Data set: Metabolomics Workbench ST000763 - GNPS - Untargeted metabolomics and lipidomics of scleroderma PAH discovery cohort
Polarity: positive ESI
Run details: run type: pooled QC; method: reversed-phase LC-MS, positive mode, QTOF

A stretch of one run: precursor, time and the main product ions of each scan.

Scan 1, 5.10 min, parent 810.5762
# over 33%
752.5212,810.5858
# 8 to 33%
184.0727
# up to 8%
750.4715,792.5963,792.5674

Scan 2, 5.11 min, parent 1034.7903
# over 33%
697.5203,1034.7917
# 8 to 33%
638.4438
# up to 8%
638.4654

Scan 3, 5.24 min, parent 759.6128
# over 33%
701.5568
# 8 to 33%
184.0729,759.6060

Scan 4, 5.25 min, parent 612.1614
# over 33%
281.0512,355.0693,612.1574,297.0823
# 8 to 33%
223.0630,595.1318,207.0318,299.0603,266.9987
# up to 8%
373.0821,371.1017

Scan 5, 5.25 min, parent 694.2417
# over 33%
694.2448
# 8 to 33%
100.1120,579.5365
# up to 8%
83.0837,661.0301,634.1548,677.0693,184.0739

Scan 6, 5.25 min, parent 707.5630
# over 33%
707.5679
# 8 to 33%
648.4916,524.4988
# up to 8%
494.4914,705.3090,500.4832

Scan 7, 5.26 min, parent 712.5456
# over 33%
701.5591,712.5358,184.0731,664.4691
# 8 to 33%
540.4748
# up to 8%
500.4819,518.4881,702.5595

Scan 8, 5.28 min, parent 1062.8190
# over 33%
1062.8168,701.5554,723.5396
# 8 to 33%
664.4679,184.0719
# up to 8%
540.4866,665.4555,724.5291,724.5575,847.5464

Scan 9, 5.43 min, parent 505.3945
# over 33%
59.0631,505.3938
# 8 to 33%
165.0917,445.3681,167.0697
# up to 8%
115.0821,447.3913,281.0439,417.0323,100.1107,149.0607,147.0661,283.0455,487.3782

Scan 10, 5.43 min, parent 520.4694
# over 33%
503.3050,74.0989,184.0757
# 8 to 33%
100.1168,433.3380,88.1122,502.3281,444.2161,281.0450
# up to 8%
89.0619,429.3763

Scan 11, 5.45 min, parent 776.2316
# over 33%
776.2300,371.1010,355.0697,445.1194,429.0884
# 8 to 33%
281.0510,741.1943,503.1073,341.0180,266.9989,297.0820,223.0634,519.1379
# up to 8%
415.0365

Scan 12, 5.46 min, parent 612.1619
# over 33%
612.1595,355.0690,281.0500
# 8 to 33%
297.0822,595.1330,223.0646,371.1042,207.0321,266.9950
# up to 8%
299.0613,373.0889,221.0844,595.0952
